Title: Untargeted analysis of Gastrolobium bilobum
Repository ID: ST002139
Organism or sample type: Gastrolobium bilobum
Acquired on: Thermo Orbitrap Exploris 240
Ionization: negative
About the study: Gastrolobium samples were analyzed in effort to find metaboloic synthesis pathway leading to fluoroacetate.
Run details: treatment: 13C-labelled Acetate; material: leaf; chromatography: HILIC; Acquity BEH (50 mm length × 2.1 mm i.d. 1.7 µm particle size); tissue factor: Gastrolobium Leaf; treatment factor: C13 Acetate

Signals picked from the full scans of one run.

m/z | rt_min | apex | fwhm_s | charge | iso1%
71.014 | 1.06 | 5.1e5 | 7 | - | -
83.014 | 1.06 | 3.1e5 | 5 | - | -
307.018 | 1.06 | 2.3e5 | 7 | - | -
224.056 | 1.06 | 2.1e5 | 4 | - | -
238.009 | 1.06 | 1.4e5 | 4 | - | -
399.935 | 1.06 | 8.4e4 | 3 | - | -
180.813 | 1.06 | 2.4e5 | 3 | - | -
410.021 | 1.06 | 2.3e5 | 1 | - | -
405.006 | 1.06 | 1.2e5 | 7 | - | -
66.010 | 1.06 | 1.0e5 | 1 | - | -
517.211 | 1.06 | 9.9e4 | 3 | - | -
176.817 | 1.06 | 3.8e5 | 4 | - | -
415.013 | 1.06 | 2.3e5 | 1 | - | -
132.868 | 1.06 | 9.6e4 | 2 | - | -
134.865 | 1.06 | 6.7e4 | 1 | - | -
80.917 | 1.06 | 2.2e5 | 1 | - | -
174.017 | 1.06 | 2.2e5 | 3 | - | -
73.029 | 1.06 | 2.1e5 | 5 | - | -
350.035 | 1.06 | 2.1e5 | 2 | - | -
272.026 | 1.06 | 1.8e5 | 3 | - | -
311.169 | 1.06 | 1.7e5 | 3 | - | -
367.088 | 1.07 | 2.6e5 | 6 | - | -
386.073 | 1.07 | 1.9e5 | 2 | - | -
339.093 | 1.07 | 1.2e5 | 2 | - | -
353.109 | 1.07 | 1.0e5 | 1 | - | -
250.003 | 1.07 | 2.7e5 | 5 | - | -
147.030 | 1.07 | 2.4e5 | 3 | - | -
368.046 | 1.07 | 2.2e5 | 3 | 1 | 32
477.104 | 1.07 | 2.0e5 | 3 | - | -
291.036 | 1.07 | 1.2e5 | 1 | - | -
335.942 | 1.07 | 8.5e4 | 2 | - | -
339.105 | 1.07 | 2.0e5 | 3 | - | -
280.031 | 1.07 | 1.5e5 | 4 | - | -
129.976 | 1.07 | 6.8e4 | 1 | - | -
351.039 | 1.07 | 6.4e4 | 1 | - | -
275.041 | 1.08 | 1.2e5 | 1 | - | -
113.991 | 1.08 | 1.0e5 | 3 | - | -
144.002 | 1.08 | 2.8e5 | 3 | - | -
336.999 | 1.08 | 2.7e5 | 4 | - | -
68.996 | 1.08 | 6.9e4 | 4 | - | -
